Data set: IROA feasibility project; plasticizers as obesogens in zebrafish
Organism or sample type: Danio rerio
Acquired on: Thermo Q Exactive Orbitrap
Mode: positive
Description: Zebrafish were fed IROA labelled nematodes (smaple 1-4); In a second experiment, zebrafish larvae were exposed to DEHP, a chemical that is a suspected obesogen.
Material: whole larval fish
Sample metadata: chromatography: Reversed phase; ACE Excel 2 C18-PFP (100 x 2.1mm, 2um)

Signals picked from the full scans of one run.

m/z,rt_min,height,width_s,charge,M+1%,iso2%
83.056,0.03,5.8e4,2,-,-,-
125.082,0.06,1.4e5,1,-,-,-
140.057,0.06,3.0e5,1,-,-,-
136.062,0.06,2.4e5,1,-,-,-
137.057,0.06,2.2e5,1,-,-,-
103.061,0.06,1.8e5,1,-,-,-
85.051,0.06,1.7e5,1,-,-,-
151.072,0.06,1.7e5,1,-,-,-
335.165,0.06,1.0e5,1,-,-,-
418.748,0.06,2.8e5,1,-,-,-
130.533,0.06,1.2e5,1,-,-,-
143.081,0.07,2.1e5,1,-,-,-
478.330,0.07,1.7e5,1,-,-,-
125.071,0.07,1.1e5,1,-,-,-
130.097,0.07,1.0e5,1,-,-,-
91.009,0.07,3.0e5,1,-,-,-
96.961,0.07,2.9e5,1,-,-,-
91.005,0.07,2.4e5,1,-,-,-
132.531,0.07,2.1e5,1,-,-,-
72.081,0.07,2.0e5,1,-,-,-
119.523,0.07,1.9e5,1,-,-,-
157.974,0.07,1.7e5,1,-,-,-
104.512,0.07,1.5e5,1,-,-,-
115.086,0.07,1.5e5,1,-,-,-
147.477,0.07,1.4e5,1,-,-,-
213.982,0.07,1.3e5,1,-,-,-
97.076,0.07,1.0e5,1,-,-,-
133.927,0.07,1.0e5,1,-,-,-
196.017,0.07,5.7e4,2,-,-,-
193.930,0.07,2.8e5,1,-,-,-
102.509,0.07,2.7e5,1,-,-,-
145.971,0.07,2.7e5,1,-,-,-
78.501,0.07,2.7e5,1,-,-,-
234.956,0.07,2.6e5,1,-,-,-
157.479,0.07,2.5e5,1,-,-,-
188.978,0.07,2.5e5,1,-,-,-
201.991,0.07,2.5e5,1,-,-,-
226.012,0.07,2.4e5,1,-,-,-
114.964,0.07,2.4e5,1,-,-,-
143.040,0.07,2.3e5,7,-,-,-
329.917,0.07,2.3e5,1,-,-,-
136.468,0.07,2.2e5,1,-,-,-
113.518,0.07,2.1e5,1,-,-,-
119.025,0.07,2.0e5,1,-,-,-
92.503,0.07,2.0e5,1,-,-,-
88.004,0.07,1.9e5,1,-,-,-
142.991,0.07,1.9e5,1,-,-,-
70.991,0.07,1.9e5,1,-,-,-
151.983,0.07,1.8e5,1,-,-,-
318.886,0.07,1.8e5,1,-,-,-
96.515,0.07,1.8e5,1,-,-,-
138.980,0.07,1.8e5,1,-,-,-
163.490,0.07,1.8e5,1,-,-,-
289.890,0.07,1.7e5,1,-,-,-
79.997,0.07,1.7e5,1,-,-,-
138.495,0.07,1.6e5,1,-,-,-
108.015,0.07,1.6e5,1,-,-,-
160.964,0.07,1.6e5,1,-,-,-
116.107,0.07,1.5e5,1,-,-,-
312.942,0.07,1.5e5,1,-,-,-
86.006,0.07,1.4e5,1,-,-,-
117.959,0.07,1.4e5,1,-,-,-
190.978,0.07,7.3e4,1,-,-,-
230.890,0.07,6.7e4,1,-,-,-
330.916,0.07,5.9e4,1,-,-,-
87.506,0.07,5.2e4,1,-,-,-
128.070,0.07,5.0e4,19,-,-,-
147.031,0.07,4.9e4,4,-,-,-
70.514,0.07,4.8e4,1,-,-,-
170.961,0.07,3.8e4,1,-,-,-
130.522,0.07,2.8e5,1,-,-,-
116.070,0.07,1.0e5,26,-,-,-
161.003,0.07,7.4e4,10,-,-,-
149.988,0.08,1.6e5,1,-,-,-
169.998,0.08,1.2e5,4,-,-,-
276.896,0.08,9.3e4,1,-,-,-
129.066,0.08,8.6e4,9,-,-,-
85.076,0.08,8.2e4,1,-,-,-
162.002,0.08,6.6e4,8,-,-,-
149.956,0.08,5.0e4,2,-,-,-
117.934,0.08,4.5e4,9,-,-,-
156.966,0.08,1.6e5,9,-,-,-
126.972,0.08,1.4e5,3,-,-,-
167.998,0.08,1.3e5,2,-,-,-
128.971,0.08,1.1e5,3,-,-,-
128.950,0.08,1.1e5,10,-,-,-
134.045,0.08,9.9e4,30,-,-,-
226.974,0.08,7.7e4,5,-,-,-
125.530,0.08,6.2e4,2,-,-,-
119.514,0.08,4.3e4,2,-,-,-
178.990,0.08,4.2e4,3,-,-,-
184.486,0.08,4.1e4,2,-,-,-
208.943,0.08,3.9e4,2,-,-,-
195.993,0.09,1.5e5,4,-,-,-
75.055,0.09,7.4e4,7,-,-,-
125.964,0.09,4.6e4,4,-,-,-
115.050,0.09,9.4e4,12,-,-,-
218.984,0.09,3.6e4,8,-,-,-
104.045,0.10,4.4e4,30,-,-,-
86.060,0.11,4.5e4,27,-,-,-
114.073,0.11,3.6e4,10,-,-,-
90.550,0.11,3.9e4,6,-,-,-
80.050,0.11,3.7e4,13,-,-,-
93.021,0.12,7.3e4,6,-,-,-
190.993,0.12,5.1e4,16,-,-,-
79.006,0.12,4.5e4,8,-,-,-
101.034,0.12,1.0e5,10,-,-,-
172.977,0.12,8.6e4,18,-,-,-
226.951,0.12,3.9e4,29,-,-,-
113.034,0.13,7.0e4,25,-,-,-
84.045,0.13,6.1e4,18,-,-,-
99.055,0.14,1.3e5,35,-,-,-
114.066,0.14,3.6e4,30,-,-,-
94.005,0.14,2.5e5,16,-,-,-
101.059,0.14,7.9e4,22,-,-,-
114.055,0.14,5.8e4,31,-,-,-
118.050,0.14,4.5e4,30,-,-,-
79.520,0.14,4.2e4,5,-,-,-
115.075,0.15,7.9e4,22,-,-,-
161.969,0.16,1.0e5,30,-,-,-
96.002,0.16,8.6e4,15,-,-,-
186.956,0.17,2.0e5,26,-,-,-
114.971,0.17,5.5e4,29,-,-,-
152.947,0.17,4.8e4,29,-,-,-
163.965,0.17,4.4e4,29,-,-,-
87.044,0.18,7.8e4,20,-,-,-
113.060,0.20,4.2e4,28,-,-,-
100.039,0.21,1.5e5,333,-,-,-
102.055,0.21,8.7e4,30,-,-,-
148.039,0.22,6.9e4,29,-,-,-
88.039,0.23,1.1e5,23,-,-,-
101.034,0.26,6.5e4,21,-,-,-
119.081,0.26,1.7e5,22,-,-,-
127.967,0.26,6.4e4,26,-,-,-
104.034,0.26,4.7e4,33,-,-,-
99.044,0.27,3.7e4,28,-,-,-
129.963,0.30,4.6e4,24,-,-,-
120.077,0.31,8.2e4,25,-,-,-
160.973,0.31,3.8e4,25,-,-,-
121.051,0.35,3.6e4,156,-,-,-
177.980,0.36,5.5e4,25,-,-,-
120.055,0.36,3.6e4,28,-,-,-
90.977,0.37,1.0e5,22,-,-,-
193.989,0.41,7.6e4,33,-,-,-
157.973,0.44,8.6e4,25,-,-,-
167.977,0.44,7.6e4,29,-,-,-
141.978,0.54,8.4e4,23,-,-,-
121.072,0.54,4.1e4,26,-,-,-
98.984,0.55,2.2e5,30,-,-,-
140.982,0.55,5.6e4,24,-,-,-
119.040,0.55,4.5e4,2,-,-,-
147.035,0.55,3.7e4,1,-,-,-
198.001,0.56,1.8e5,2,-,-,-
161.049,0.56,1.5e5,2,-,-,-
138.034,0.56,1.4e5,2,-,-,-
152.997,0.56,1.2e5,2,-,-,-
174.984,0.56,1.2e5,2,-,-,-
166.029,0.56,9.3e4,2,-,-,-
116.976,0.56,9.0e4,2,-,-,-
199.029,0.56,8.7e4,2,-,-,-
134.003,0.56,7.2e4,2,-,-,-
171.034,0.56,6.9e4,2,-,-,-
201.992,0.56,6.7e4,2,-,-,-
124.019,0.56,4.9e4,2,-,-,-
149.013,0.56,4.8e4,2,-,-,-
204.027,0.56,3.9e4,3,-,-,-
222.960,0.56,3.6e4,2,-,-,-
162.034,0.56,3.6e4,2,-,-,-
78.997,0.56,1.5e5,3,-,-,-
184.969,0.56,9.3e4,3,-,-,-
106.008,0.56,8.4e4,3,-,-,-
88.981,0.56,5.5e4,3,-,-,-
225.996,0.56,3.7e4,2,-,-,-
134.986,0.57,2.5e5,2,-,-,-
207.985,0.57,1.3e5,4,-,-,-
93.024,0.57,8.4e4,1,-,-,-
224.956,0.57,8.1e4,1,-,-,-
175.026,0.57,5.0e4,3,-,-,-
215.993,0.58,2.1e5,2,1,13,73
88.521,0.58,2.0e5,3,-,-,-
84.535,0.58,9.3e4,1,-,-,-
187.056,0.58,7.7e4,3,-,-,-
123.023,0.58,4.6e4,2,-,-,-
80.020,0.58,4.5e4,3,-,-,-
274.949,0.58,3.6e4,3,-,-,-
133.976,0.58,7.4e4,2,-,-,-
114.497,0.58,7.3e4,2,-,-,-
163.045,0.58,6.6e4,3,-,-,-
93.513,0.58,6.3e4,2,-,-,-
281.942,0.58,4.9e4,2,-,-,-
223.962,0.58,4.9e4,2,-,-,-
127.002,0.58,2.5e5,2,-,-,-
154.497,0.58,1.8e5,2,-,-,-
90.020,0.58,1.8e5,3,-,-,-
92.541,0.58,1.6e5,2,-,-,-
147.025,0.58,1.6e5,3,-,-,-
231.970,0.58,1.6e5,2,-,-,-
88.953,0.58,1.3e5,2,-,-,-
123.483,0.58,1.2e5,2,-,-,-
126.983,0.58,1.2e5,2,-,-,-
208.954,0.58,1.1e5,2,-,-,-
135.000,0.58,1.1e5,2,-,-,-
131.481,0.58,1.1e5,2,-,-,-
86.026,0.58,1.1e5,2,-,-,-
139.527,0.58,9.8e4,2,-,-,-
137.007,0.58,9.5e4,1,-,-,-
203.034,0.58,9.1e4,3,-,-,-
141.006,0.58,8.9e4,2,-,-,-
192.940,0.58,8.9e4,2,-,-,-
176.022,0.58,8.4e4,2,-,-,-
104.523,0.58,8.3e4,2,-,-,-
182.902,0.58,8.3e4,2,-,-,-
154.941,0.58,7.8e4,3,-,-,-
70.980,0.58,7.7e4,2,-,-,-
117.990,0.58,7.7e4,3,-,-,-
265.014,0.58,7.2e4,1,-,-,-
220.981,0.58,7.1e4,1,-,-,-
102.532,0.58,7.0e4,2,-,-,-
271.916,0.58,7.0e4,3,-,-,-
261.005,0.58,6.7e4,1,-,-,-
71.011,0.58,6.4e4,1,-,-,-
263.932,0.58,6.4e4,1,-,-,-
127.504,0.58,6.4e4,1,-,-,-
116.002,0.58,5.8e4,2,-,-,-
123.008,0.58,5.6e4,1,-,-,-
84.035,0.58,5.5e4,2,-,-,-
170.029,0.58,4.8e4,2,-,-,-
279.923,0.58,3.9e4,2,-,-,-
104.008,0.59,3.0e5,2,-,-,-
198.940,0.59,2.8e5,2,1,6,9
218.983,0.59,2.7e5,2,-,-,-
123.040,0.59,2.7e5,2,1,9,10
84.038,0.59,2.6e5,2,-,-,-
169.960,0.59,2.6e5,2,1,21,62
114.987,0.59,2.5e5,2,1,9,13
233.966,0.59,2.4e5,2,-,-,-
108.536,0.59,2.3e5,2,-,-,-
147.989,0.59,2.3e5,2,-,-,-
71.029,0.59,2.0e5,3,-,-,-
88.990,0.59,1.9e5,2,-,-,-
195.025,0.59,1.9e5,3,-,-,-
155.030,0.59,1.8e5,2,-,-,-
74.531,0.59,1.8e5,2,-,-,-
89.545,0.59,1.8e5,2,-,-,-
94.521,0.59,1.8e5,2,-,-,-
223.989,0.59,1.8e5,2,-,-,-
133.983,0.59,1.8e5,2,-,-,-
72.009,0.59,1.6e5,2,-,-,-
273.954,0.59,1.5e5,2,-,-,-
147.516,0.59,1.5e5,2,-,-,-
124.500,0.59,1.5e5,1,-,-,-
195.967,0.59,1.5e5,4,-,-,-
173.030,0.59,1.4e5,2,-,-,-
114.004,0.59,1.4e5,2,-,-,-
92.043,0.59,1.4e5,2,-,-,-
119.001,0.59,1.3e5,4,-,-,-
200.973,0.59,1.3e5,2,-,-,-
93.015,0.59,1.2e5,2,-,-,-
171.006,0.59,1.2e5,2,-,-,-
140.002,0.59,1.1e5,2,-,-,-
118.035,0.59,1.1e5,2,-,-,-
100.529,0.59,1.1e5,3,-,-,-
123.014,0.59,1.1e5,2,-,-,-
136.509,0.59,1.0e5,1,-,-,-
179.990,0.59,1.0e5,3,-,-,-
279.910,0.59,9.9e4,2,-,-,-
260.010,0.59,9.5e4,1,-,-,-
219.985,0.59,9.1e4,1,-,-,-
344.874,0.59,8.3e4,1,-,-,-
102.518,0.59,8.2e4,4,-,-,-
107.960,0.59,8.1e4,1,-,-,-
250.938,0.59,7.6e4,3,-,-,-
130.492,0.59,7.0e4,1,-,-,-
114.478,0.59,6.9e4,1,-,-,-
224.989,0.59,6.7e4,1,-,-,-
205.971,0.59,6.6e4,1,-,-,-
164.040,0.59,6.2e4,1,-,-,-
119.987,0.59,6.1e4,1,-,-,-
181.987,0.59,5.9e4,1,-,-,-
139.018,0.59,5.6e4,2,-,-,-
328.897,0.59,5.6e4,2,-,-,-
198.928,0.59,5.5e4,2,-,-,-
70.511,0.59,5.5e4,1,-,-,-
92.040,0.59,5.1e4,2,-,-,-
70.514,0.59,2.9e5,2,-,-,-
95.044,0.59,2.7e5,2,-,-,-
169.976,0.59,2.5e5,3,-,-,-
97.991,0.59,2.4e5,3,-,-,-
94.546,0.59,2.1e5,2,-,-,-
134.992,0.59,2.0e5,2,-,-,-
234.961,0.59,1.9e5,2,-,-,-
80.016,0.59,1.3e5,3,-,-,-
210.950,0.59,1.3e5,2,-,-,-
199.927,0.59,1.3e5,2,-,-,-
197.926,0.59,1.2e5,2,-,-,-
124.024,0.59,1.2e5,2,-,-,-
146.508,0.59,1.1e5,2,-,-,-
170.040,0.59,1.1e5,3,-,-,-
96.526,0.59,1.0e5,3,-,-,-
79.516,0.59,1.0e5,3,-,-,-
136.931,0.59,8.5e4,3,-,-,-
186.019,0.59,6.4e4,3,-,-,-
124.978,0.59,6.1e4,1,-,-,-
80.988,0.59,6.0e4,2,-,-,-
235.962,0.59,5.6e4,2,-,-,-
265.929,0.59,5.2e4,2,-,-,-
283.939,0.59,5.0e4,1,-,-,-
98.035,0.59,4.8e4,1,-,-,-
97.526,0.59,4.7e4,1,-,-,-
113.528,0.59,4.4e4,1,-,-,-
88.525,0.59,3.0e5,4,-,-,-
100.029,0.59,2.9e5,3,-,-,-
177.957,0.59,2.4e5,4,-,-,-
187.986,0.59,2.2e5,3,-,-,-
99.003,0.59,2.1e5,2,-,-,-
142.035,0.59,1.8e5,2,-,-,-
211.002,0.59,1.5e5,4,-,-,-
74.032,0.59,1.5e5,2,-,-,-
126.998,0.59,1.3e5,2,-,-,-
115.494,0.59,1.2e5,1,-,-,-
106.539,0.59,1.2e5,3,-,-,-
190.002,0.59,1.2e5,3,-,-,-
92.024,0.59,9.8e4,2,-,-,-
165.051,0.59,9.5e4,2,-,-,-
132.488,0.59,8.4e4,2,-,-,-
122.476,0.59,8.3e4,2,-,-,-
140.961,0.59,7.8e4,4,-,-,-
139.497,0.59,5.9e4,3,-,-,-
172.009,0.60,1.7e5,3,-,-,-
151.994,0.60,1.2e5,3,-,-,-
104.030,0.60,9.7e4,3,-,-,-
105.963,0.60,9.2e4,2,-,-,-
98.471,0.60,8.7e4,2,-,-,-
80.034,0.60,6.8e4,3,-,-,-
196.927,0.60,6.6e4,2,-,-,-
128.520,0.60,6.0e4,2,-,-,-
346.907,0.60,5.3e4,2,-,-,-
195.926,0.60,5.2e4,2,-,-,-
117.484,0.60,5.1e4,2,-,-,-
215.982,0.60,4.7e4,2,-,-,-
89.465,0.60,4.5e4,2,-,-,-
117.983,0.60,4.2e4,2,-,-,-
100.533,0.60,7.8e4,3,-,-,-
95.031,0.60,6.9e4,2,-,-,-
103.526,0.60,6.6e4,2,-,-,-
118.484,0.60,4.6e4,2,-,-,-
124.989,0.60,3.8e4,2,-,-,-
107.476,0.60,4.9e4,2,-,-,-
183.988,0.61,8.4e4,3,-,-,-
72.081,0.61,2.7e5,2,1,6,-
172.957,0.62,3.6e4,1,-,-,-
117.576,0.62,5.0e4,2,-,-,-
124.015,0.62,4.4e4,3,-,-,-
201.993,0.63,2.6e5,2,1,5,-
115.086,0.63,1.6e5,2,-,-,-
84.081,0.63,1.0e5,5,-,-,-
173.997,0.63,8.0e4,2,-,-,-
231.065,0.63,6.9e4,2,-,-,-
148.110,0.63,6.4e4,2,-,-,-
170.505,0.63,4.5e4,1,-,-,-
282.904,0.63,4.0e4,2,-,-,-
161.500,0.63,3.8e4,1,-,-,-
129.102,0.63,8.1e4,3,-,-,-
204.957,0.63,7.0e4,2,-,-,-
96.042,0.63,5.0e4,3,-,-,-
155.079,0.63,1.4e5,2,-,-,-
193.974,0.63,6.0e4,3,-,-,-
200.959,0.63,4.6e4,2,-,-,-
272.944,0.63,4.4e4,2,-,-,-
170.957,0.64,1.7e5,3,-,-,-
327.051,0.64,1.5e5,2,-,-,-
356.908,0.64,1.4e5,2,-,-,-
259.064,0.64,1.3e5,2,-,-,-
177.061,0.64,9.6e4,2,-,-,-
424.895,0.64,9.6e4,2,-,-,-
124.037,0.64,6.6e4,4,-,-,-
492.884,0.64,5.3e4,2,-,-,-
218.920,0.64,4.9e4,2,-,-,-
195.979,0.64,4.6e4,2,-,-,-
275.037,0.64,4.4e4,2,-,-,-
121.037,0.64,4.3e4,3,-,-,-
196.961,0.64,4.1e4,2,-,-,-
395.037,0.64,4.1e4,2,-,-,-
463.025,0.64,4.1e4,1,-,-,-
194.945,0.64,4.1e4,2,-,-,-
560.873,0.64,4.0e4,2,-,-,-
531.014,0.64,3.9e4,1,-,-,-
508.858,0.64,3.6e4,2,-,-,-
498.901,0.64,2.2e5,2,1,8,-
304.895,0.64,1.8e5,2,-,-,-
156.948,0.64,1.8e5,2,-,-,-
514.876,0.64,1.6e5,1,-,-,-
566.887,0.64,1.6e5,2,-,-,-
134.966,0.64,1.4e5,2,-,-,-
216.922,0.64,1.3e5,2,-,-,-
462.860,0.64,1.2e5,2,-,-,-
207.050,0.64,1.2e5,2,-,-,-
236.907,0.64,1.2e5,2,-,-,-
582.861,0.64,1.1e5,1,-,-,-
80.948,0.64,9.6e4,2,-,-,-
